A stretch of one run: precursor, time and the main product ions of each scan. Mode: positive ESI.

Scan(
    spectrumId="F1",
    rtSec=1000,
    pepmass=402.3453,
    mz_array=np.array([342.264, 343.290, 283.275, 341.263, 240.227, 84.999, 357.245, 239.144, 241.245, 339.223, 385.210, 384.345]),
    intensity_array=np.array([999, 887, 430, 133, 122, 110, 82, 69, 62, 56, 53, 53])
)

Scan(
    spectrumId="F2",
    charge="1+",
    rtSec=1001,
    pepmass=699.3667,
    mz_array=np.array([681.292, 654.378, 640.428, 184.098, 636.361, 595.515, 655.532, 601.651, 641.558, 600.143, 667.533, 618.614, 639.466, 553.128, 369.151, 341.238, 496.476, 623.631, 594.408, 439.382, 558.518, 610.386]),
    intensity_array=np.array([999, 697, 642, 289, 219, 217, 188, 186, 177, 153, 141, 131, 118, 116, 109, 104, 97, 94, 92, 86, 80, 75])
)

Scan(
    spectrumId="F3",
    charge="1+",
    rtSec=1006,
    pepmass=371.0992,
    mz_array=np.array([195.035, 116.967, 285.008, 268.948, 106.086]),
    intensity_array=np.array([999, 498, 136, 85, 59])
)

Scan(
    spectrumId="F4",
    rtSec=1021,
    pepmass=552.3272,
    mz_array=np.array([411.266, 534.343, 509.303, 411.903, 451.076]),
    intensity_array=np.array([999, 620, 106, 42, 41])
)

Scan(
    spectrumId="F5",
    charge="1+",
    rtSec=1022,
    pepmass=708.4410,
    mz_array=np.array([658.497, 690.429, 663.633, 676.518, 523.470, 691.494, 184.066, 672.491, 648.266]),
    intensity_array=np.array([999, 316, 123, 80, 67, 60, 56, 53, 46])
)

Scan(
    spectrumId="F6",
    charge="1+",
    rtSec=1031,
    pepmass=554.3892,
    mz_array=np.array([496.360, 536.410, 413.344, 509.378, 491.343, 537.471, 495.441, 473.476, 511.321, 326.222, 411.343, 327.256, 494.328]),
    intensity_array=np.array([999, 632, 519, 385, 358, 281, 238, 99, 86, 70, 69, 59, 41])
)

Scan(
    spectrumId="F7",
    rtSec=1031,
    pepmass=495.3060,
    mz_array=np.array([285.172, 267.162, 104.107, 184.072, 185.076, 303.182, 105.110, 255.169, 109.101, 259.065]),
    intensity_array=np.array([999, 791, 366, 365, 95, 90, 61, 56, 43, 42])
)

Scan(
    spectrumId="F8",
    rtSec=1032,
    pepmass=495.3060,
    mz_array=np.array([478.353, 267.165, 184.072, 477.408, 104.091, 476.414]),
    intensity_array=np.array([999, 504, 277, 258, 92, 48])
)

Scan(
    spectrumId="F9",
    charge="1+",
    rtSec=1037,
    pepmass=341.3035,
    mz_array=np.array([282.196, 281.203, 323.204, 285.254, 267.145, 85.104, 239.175, 81.062, 95.089, 109.051, 282.966, 299.232, 209.014]),
    intensity_array=np.array([999, 528, 192, 184, 129, 98, 97, 73, 69, 65, 50, 47, 40])
)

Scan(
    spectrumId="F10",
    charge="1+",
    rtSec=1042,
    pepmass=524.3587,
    mz_array=np.array([184.072, 104.107, 185.076, 186.077, 524.357, 463.217, 105.110, 506.348, 167.979]),
    intensity_array=np.array([999, 454, 340, 202, 187, 181, 144, 90, 43])
)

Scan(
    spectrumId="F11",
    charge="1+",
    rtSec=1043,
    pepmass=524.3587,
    mz_array=np.array([505.388, 506.356, 183.989, 184.980, 463.237]),
    intensity_array=np.array([999, 745, 325, 109, 50])
)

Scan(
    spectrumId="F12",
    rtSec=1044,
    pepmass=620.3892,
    mz_array=np.array([183.974, 602.390, 576.417, 603.474, 479.312, 560.443, 575.410]),
    intensity_array=np.array([999, 167, 140, 92, 79, 71, 51])
)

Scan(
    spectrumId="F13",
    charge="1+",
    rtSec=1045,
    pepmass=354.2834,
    mz_array=np.array([103.026, 175.020, 337.193, 266.960, 336.329, 309.122]),
    intensity_array=np.array([999, 803, 437, 171, 133, 42])
)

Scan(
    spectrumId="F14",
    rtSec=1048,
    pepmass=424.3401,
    mz_array=np.array([365.295, 424.334, 406.272, 379.286, 263.232, 407.341, 245.223, 366.206]),
    intensity_array=np.array([999, 461, 281, 164, 153, 151, 88, 86])
)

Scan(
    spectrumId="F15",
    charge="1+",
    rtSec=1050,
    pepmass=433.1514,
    mz_array=np.array([335.186, 377.084, 320.976, 279.108, 271.211, 215.096, 415.302, 322.897, 244.986, 223.012]),
    intensity_array=np.array([999, 879, 334, 277, 118, 105, 99, 85, 72, 72])
)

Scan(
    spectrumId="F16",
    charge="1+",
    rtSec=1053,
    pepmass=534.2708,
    mz_array=np.array([433.145, 478.188, 489.110, 433.761]),
    intensity_array=np.array([999, 470, 197, 46])
)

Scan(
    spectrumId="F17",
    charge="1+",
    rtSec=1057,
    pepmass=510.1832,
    mz_array=np.array([465.146, 447.141, 492.380, 183.978, 373.085, 464.349, 299.030, 225.000, 371.054, 223.062, 297.077, 372.213, 148.994, 298.088]),
    intensity_array=np.array([999, 636, 417, 281, 250, 249, 112, 74, 73, 71, 68, 61, 44, 41])
)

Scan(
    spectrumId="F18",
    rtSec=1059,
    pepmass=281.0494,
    mz_array=np.array([263.195, 264.216, 235.133, 246.247, 223.246, 179.180, 239.204, 151.198, 207.151, 123.121]),
    intensity_array=np.array([999, 188, 102, 100, 66, 55, 52, 51, 50, 42])
)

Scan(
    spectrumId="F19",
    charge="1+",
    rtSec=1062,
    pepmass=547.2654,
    mz_array=np.array([529.298, 530.502, 487.322, 491.204, 488.326, 502.351, 293.339, 362.313, 489.458, 483.873, 340.349, 443.270, 295.117, 511.097, 471.203, 306.248, 211.163, 407.247, 486.422, 504.335, 195.170, 420.377]),
    intensity_array=np.array([999, 475, 191, 177, 152, 150, 136, 133, 105, 87, 78, 69, 65, 63, 62, 58, 56, 52, 51, 50, 50, 48])
)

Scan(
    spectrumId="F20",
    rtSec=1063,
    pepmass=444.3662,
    mz_array=np.array([399.257, 385.272, 429.103, 381.235, 367.325, 144.976, 426.293, 427.323, 411.474, 265.307, 386.248, 283.231, 412.414, 247.200, 311.287, 297.105, 281.064, 144.111, 363.262, 340.948, 383.961, 398.127]),
    intensity_array=np.array([999, 993, 907, 787, 636, 520, 465, 438, 396, 388, 261, 247, 231, 222, 165, 139, 138, 132, 130, 117, 98, 95])
)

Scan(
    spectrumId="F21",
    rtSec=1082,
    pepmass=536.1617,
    mz_array=np.array([299.060, 281.049, 415.034, 149.044, 476.867, 359.026, 344.974, 417.854, 221.083, 341.016, 173.080, 223.062, 167.054, 185.127, 389.350, 239.093, 503.104, 320.917]),
    intensity_array=np.array([999, 762, 579, 466, 230, 143, 140, 116, 115, 105, 101, 100, 91, 90, 75, 56, 53, 45])
)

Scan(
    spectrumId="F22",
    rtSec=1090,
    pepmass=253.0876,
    mz_array=np.array([235.207, 210.984, 194.996, 217.132, 207.132, 193.031, 225.119, 151.120, 197.245, 177.105, 189.197, 183.171]),
    intensity_array=np.array([999, 634, 416, 283, 188, 179, 80, 73, 71, 54, 50, 49])
)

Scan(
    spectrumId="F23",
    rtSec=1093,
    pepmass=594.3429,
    mz_array=np.array([453.363, 184.069, 576.396]),
    intensity_array=np.array([999, 263, 152])
)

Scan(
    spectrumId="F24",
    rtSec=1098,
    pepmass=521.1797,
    mz_array=np.array([503.388, 502.360, 313.362, 476.305, 461.393, 184.125, 314.356, 463.417, 512.906, 504.390, 462.301, 505.167, 475.329, 485.447, 458.448, 477.396, 459.446, 279.168, 327.100, 445.198, 419.511, 512.069]),
    intensity_array=np.array([999, 701, 408, 309, 281, 262, 177, 131, 128, 126, 125, 118, 108, 100, 87, 76, 73, 72, 66, 63, 55, 52])
)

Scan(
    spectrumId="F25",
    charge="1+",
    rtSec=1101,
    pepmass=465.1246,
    mz_array=np.array([259.012, 213.051, 171.137, 433.151, 172.141, 331.131, 184.073, 255.167, 343.190, 323.654, 281.704, 269.940, 405.764, 332.692, 121.016, 159.841, 427.832, 90.053]),
    intensity_array=np.array([999, 954, 720, 559, 453, 413, 286, 281, 270, 230, 218, 212, 210, 200, 198, 189, 187, 184])
)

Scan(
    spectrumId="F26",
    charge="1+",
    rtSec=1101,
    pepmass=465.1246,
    mz_array=np.array([448.159, 447.361, 420.328, 419.312, 409.133, 258.964, 446.475, 433.146, 171.124, 429.373, 387.235, 343.280, 402.263, 344.195, 213.074, 405.367, 377.372, 255.224, 113.097, 407.258, 421.500, 172.119]),
    intensity_array=np.array([999, 857, 426, 353, 314, 204, 203, 197, 177, 160, 129, 124, 104, 98, 92, 90, 79, 74, 74, 59, 58, 53])
)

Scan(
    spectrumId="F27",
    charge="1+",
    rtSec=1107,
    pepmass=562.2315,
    mz_array=np.array([421.384, 544.380, 504.368, 366.374, 502.298, 313.272, 324.158, 461.386, 364.363, 517.573, 390.399, 365.385, 545.431, 464.445, 499.377, 393.018, 422.183]),
    intensity_array=np.array([999, 501, 337, 210, 143, 125, 111, 108, 104, 88, 82, 80, 75, 62, 61, 55, 40])
)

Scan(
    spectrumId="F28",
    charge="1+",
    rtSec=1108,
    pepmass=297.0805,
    mz_array=np.array([279.163, 281.026, 261.190, 280.321, 251.184, 237.140, 209.015]),
    intensity_array=np.array([999, 780, 117, 87, 56, 43, 41])
)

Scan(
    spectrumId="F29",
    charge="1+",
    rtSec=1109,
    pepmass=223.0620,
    mz_array=np.array([206.964, 205.131, 176.974, 181.200, 187.179, 149.050, 165.114, 147.137, 163.149, 177.984, 123.085, 97.112, 195.028, 206.101]),
    intensity_array=np.array([999, 714, 659, 109, 95, 69, 67, 64, 64, 58, 57, 54, 52, 42])
)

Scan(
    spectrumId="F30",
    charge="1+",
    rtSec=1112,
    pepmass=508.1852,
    mz_array=np.array([463.038, 445.125, 371.082, 297.049, 223.011, 148.971, 490.357, 167.000, 421.229, 461.812]),
    intensity_array=np.array([999, 639, 388, 147, 118, 104, 70, 66, 56, 56])
)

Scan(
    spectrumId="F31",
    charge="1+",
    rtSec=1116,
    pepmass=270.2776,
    mz_array=np.array([158.128, 252.187, 253.197, 238.267, 234.271, 212.171, 235.292]),
    intensity_array=np.array([999, 681, 400, 109, 65, 47, 42])
)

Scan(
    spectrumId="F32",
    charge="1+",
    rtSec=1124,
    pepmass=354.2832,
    mz_array=np.array([103.026, 175.046, 337.211, 266.992, 336.283, 309.204]),
    intensity_array=np.array([999, 751, 364, 177, 100, 53])
)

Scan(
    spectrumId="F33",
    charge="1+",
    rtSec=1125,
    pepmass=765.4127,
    mz_array=np.array([505.433, 747.530, 580.703, 705.482, 667.731, 579.657, 729.331, 702.881, 733.576, 184.225, 707.449, 623.708, 706.496, 342.358, 722.672, 624.492, 506.331, 691.561, 405.330, 720.915, 503.405, 635.493]),
    intensity_array=np.array([999, 559, 373, 103, 87, 86, 85, 82, 75, 72, 65, 58, 57, 56, 54, 53, 50, 50, 47, 46, 46, 44])
)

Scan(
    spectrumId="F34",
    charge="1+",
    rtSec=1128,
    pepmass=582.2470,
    mz_array=np.array([433.151, 377.090, 184.072, 321.027, 244.996, 185.076]),
    intensity_array=np.array([999, 637, 227, 133, 51, 48])
)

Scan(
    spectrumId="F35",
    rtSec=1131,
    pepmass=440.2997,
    mz_array=np.array([268.289, 266.283, 267.286, 286.300, 284.293, 422.291, 366.265, 285.297, 440.302]),
    intensity_array=np.array([999, 664, 410, 403, 204, 191, 155, 122, 114])
)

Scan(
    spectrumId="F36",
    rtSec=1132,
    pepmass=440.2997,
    mz_array=np.array([422.275, 421.290, 285.272, 286.248, 284.266, 420.338, 397.320]),
    intensity_array=np.array([999, 872, 232, 146, 112, 53, 47])
)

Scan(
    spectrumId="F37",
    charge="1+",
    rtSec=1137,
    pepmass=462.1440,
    mz_array=np.array([419.248, 418.238, 176.991, 100.112, 401.240, 417.234, 195.002, 145.997]),
    intensity_array=np.array([999, 922, 263, 127, 105, 100, 88, 68])
)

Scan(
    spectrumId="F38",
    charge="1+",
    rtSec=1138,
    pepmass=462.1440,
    mz_array=np.array([445.052, 418.220, 419.204, 401.239, 417.238]),
    intensity_array=np.array([999, 219, 146, 79, 64])
)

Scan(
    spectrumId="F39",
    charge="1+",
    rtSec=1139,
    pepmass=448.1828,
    mz_array=np.array([372.059, 403.915, 371.088, 431.350, 393.105, 433.074, 313.259]),
    intensity_array=np.array([999, 413, 129, 124, 86, 64, 50])
)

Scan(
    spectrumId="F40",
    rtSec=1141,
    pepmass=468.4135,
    mz_array=np.array([450.320, 436.427, 327.283, 451.372, 437.533, 423.360]),
    intensity_array=np.array([999, 370, 289, 145, 77, 70])
)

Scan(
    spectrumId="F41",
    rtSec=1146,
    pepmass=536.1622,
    mz_array=np.array([173.080, 299.060, 281.050, 415.034, 149.044, 364.259, 476.867, 184.072, 359.027, 344.974, 417.855, 99.044, 221.083, 341.016, 167.054, 266.283, 223.062, 503.105, 239.093, 129.054]),
    intensity_array=np.array([999, 743, 609, 451, 363, 290, 204, 121, 121, 120, 116, 90, 80, 79, 76, 71, 71, 58, 46, 43])
)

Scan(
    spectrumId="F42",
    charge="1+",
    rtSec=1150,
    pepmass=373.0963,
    mz_array=np.array([283.262, 284.265, 287.005, 357.065, 285.008]),
    intensity_array=np.array([999, 222, 173, 122, 41])
)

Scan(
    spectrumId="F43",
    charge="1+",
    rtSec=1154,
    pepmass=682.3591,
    mz_array=np.array([581.239, 637.301, 499.336, 525.177, 623.328, 184.072]),
    intensity_array=np.array([999, 413, 206, 186, 101, 65])
)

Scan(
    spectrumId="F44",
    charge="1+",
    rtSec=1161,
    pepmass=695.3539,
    mz_array=np.array([184.005, 662.390, 677.472, 663.454, 510.485, 645.463, 676.599, 597.572, 678.424, 554.394, 635.555, 636.448, 650.471, 574.211, 637.534, 632.044, 451.365, 553.459, 578.274, 184.950, 342.380, 509.376]),
    intensity_array=np.array([999, 662, 620, 548, 535, 293, 277, 187, 170, 159, 121, 118, 106, 100, 95, 88, 87, 79, 77, 73, 72, 71])
)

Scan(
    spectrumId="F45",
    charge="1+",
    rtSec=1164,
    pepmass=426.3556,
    mz_array=np.array([426.359, 367.277, 381.422, 265.238, 297.176, 269.171, 408.185, 283.163, 409.275, 311.232, 255.177, 363.288, 247.302, 157.053, 366.323, 227.161, 325.161, 241.111]),
    intensity_array=np.array([999, 805, 410, 199, 199, 179, 171, 149, 145, 142, 108, 95, 84, 57, 50, 49, 39, 38])
)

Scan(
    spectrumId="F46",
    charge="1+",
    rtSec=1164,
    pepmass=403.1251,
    mz_array=np.array([283.261, 284.265, 202.215, 343.192, 255.116, 197.077]),
    intensity_array=np.array([999, 269, 155, 75, 55, 48])
)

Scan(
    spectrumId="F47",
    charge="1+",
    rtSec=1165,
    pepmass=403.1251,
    mz_array=np.array([283.279, 385.328, 329.161, 343.273, 202.233, 284.340, 340.304, 358.356, 367.388, 386.276, 311.207, 339.302, 361.293, 255.215, 160.084, 236.231, 271.216, 163.155, 319.049, 333.222, 370.026, 356.251]),
    intensity_array=np.array([999, 418, 394, 347, 266, 182, 168, 150, 122, 111, 103, 93, 73, 69, 66, 57, 56, 55, 53, 51, 51, 50])
)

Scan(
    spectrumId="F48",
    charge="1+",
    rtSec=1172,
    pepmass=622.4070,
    mz_array=np.array([578.404, 577.450, 481.345, 576.456]),
    intensity_array=np.array([999, 310, 130, 43])
)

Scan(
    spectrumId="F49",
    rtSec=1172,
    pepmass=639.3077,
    mz_array=np.array([583.245, 527.182, 582.242, 526.180, 394.087, 395.090, 393.084, 338.025, 184.072, 337.022, 339.027, 471.119, 639.304, 470.118, 525.177]),
    intensity_array=np.array([999, 498, 394, 336, 193, 148, 118, 117, 112, 108, 79, 71, 71, 67, 59])
)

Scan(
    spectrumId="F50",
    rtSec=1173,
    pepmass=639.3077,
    mz_array=np.array([582.327, 583.221, 581.397]),
    intensity_array=np.array([999, 327, 146])
)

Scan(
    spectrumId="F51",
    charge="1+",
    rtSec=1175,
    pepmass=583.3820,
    mz_array=np.array([528.187, 219.080, 220.072, 527.209, 567.459, 526.209, 566.377]),
    intensity_array=np.array([999, 399, 333, 290, 193, 44, 42])
)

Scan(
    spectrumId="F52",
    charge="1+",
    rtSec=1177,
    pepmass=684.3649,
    mz_array=np.array([583.245, 527.180, 582.239, 526.191, 359.028, 285.007, 341.016, 394.085, 639.299, 149.044, 525.151, 469.094, 225.043, 393.085, 510.371, 536.053, 294.796, 454.125, 97.892, 194.125]),
    intensity_array=np.array([999, 272, 248, 161, 151, 131, 119, 112, 102, 94, 87, 73, 72, 71, 57, 56, 55, 55, 51, 50])
)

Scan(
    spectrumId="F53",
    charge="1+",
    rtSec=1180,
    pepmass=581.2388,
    mz_array=np.array([525.178, 581.241, 393.085, 337.023, 469.116, 526.182, 147.116, 239.046, 394.089, 470.119, 338.027, 295.109]),
    intensity_array=np.array([999, 839, 718, 630, 349, 224, 132, 127, 90, 65, 58, 53])
)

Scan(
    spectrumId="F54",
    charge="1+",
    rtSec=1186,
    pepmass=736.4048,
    mz_array=np.array([718.438, 184.009, 637.497, 719.155, 551.595, 595.539, 704.698, 184.953, 676.527, 692.582, 638.753, 686.576, 341.392, 664.703, 693.646, 728.463, 185.976, 524.465, 700.750, 720.088, 677.700, 682.534]),
    intensity_array=np.array([999, 721, 662, 446, 274, 260, 206, 187, 156, 125, 116, 110, 79, 78, 68, 66, 64, 64, 63, 63, 57, 54])
)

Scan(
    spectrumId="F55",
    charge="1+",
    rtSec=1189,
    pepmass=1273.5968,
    mz_array=np.array([637.372, 581.301, 525.229]),
    intensity_array=np.array([999, 419, 126])
)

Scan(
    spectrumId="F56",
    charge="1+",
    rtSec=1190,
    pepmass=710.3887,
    mz_array=np.array([692.461, 637.465, 638.349, 525.528, 569.479, 524.484, 678.545, 652.535, 183.970, 693.588, 341.312, 674.546, 651.457, 691.527, 654.486, 675.565, 650.464, 612.528, 665.355, 647.574, 646.371, 661.703]),
    intensity_array=np.array([999, 548, 268, 237, 236, 232, 218, 200, 181, 181, 178, 132, 125, 120, 119, 110, 108, 101, 96, 96, 94, 72])
)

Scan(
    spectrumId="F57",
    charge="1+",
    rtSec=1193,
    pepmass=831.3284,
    mz_array=np.array([195.035, 184.072, 116.967, 525.156, 637.278]),
    intensity_array=np.array([999, 658, 432, 122, 58])
)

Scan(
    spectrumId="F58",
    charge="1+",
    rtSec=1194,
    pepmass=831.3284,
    mz_array=np.array([194.973, 812.671, 813.611, 646.714, 690.515]),
    intensity_array=np.array([999, 200, 195, 63, 41])
)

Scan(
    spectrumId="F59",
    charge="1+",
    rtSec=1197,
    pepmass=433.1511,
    mz_array=np.array([335.189, 377.136, 321.012, 279.140, 271.203, 215.109, 323.024, 223.075, 245.038]),
    intensity_array=np.array([999, 754, 281, 210, 132, 66, 54, 45, 44])
)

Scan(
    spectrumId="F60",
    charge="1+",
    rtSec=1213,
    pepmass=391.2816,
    mz_array=np.array([279.143, 149.016, 113.076, 166.986, 261.129, 373.328, 251.106]),
    intensity_array=np.array([999, 879, 291, 218, 153, 145, 138])
)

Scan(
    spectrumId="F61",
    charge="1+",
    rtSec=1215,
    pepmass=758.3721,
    mz_array=np.array([503.204, 281.044, 740.491, 184.050, 429.128, 741.602, 617.591, 341.079, 699.517, 726.562, 698.506, 355.116, 708.540, 283.303, 638.209, 415.236, 676.233, 221.139, 695.471, 660.570, 722.475, 700.519]),
    intensity_array=np.array([999, 802, 581, 443, 388, 361, 193, 190, 190, 169, 143, 110, 108, 97, 92, 92, 90, 82, 73, 72, 66, 66])
)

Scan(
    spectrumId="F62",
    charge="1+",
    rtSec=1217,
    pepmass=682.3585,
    mz_array=np.array([581.239, 637.301, 525.177]),
    intensity_array=np.array([999, 458, 177])
)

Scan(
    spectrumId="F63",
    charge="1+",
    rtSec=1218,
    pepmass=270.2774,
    mz_array=np.array([158.150, 252.212, 253.217, 71.062, 228.254, 225.202]),
    intensity_array=np.array([999, 499, 280, 83, 61, 48])
)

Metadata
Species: Mus musculus
Acquired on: LTQ Orbitrap Velos Pro
Preparation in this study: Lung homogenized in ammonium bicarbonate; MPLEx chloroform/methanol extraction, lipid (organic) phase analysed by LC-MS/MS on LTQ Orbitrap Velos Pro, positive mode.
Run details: material: lung; method: lipidomics LC-MS/MS positive mode, LTQ Orbitrap Velos Pro; time: 7 days
Title: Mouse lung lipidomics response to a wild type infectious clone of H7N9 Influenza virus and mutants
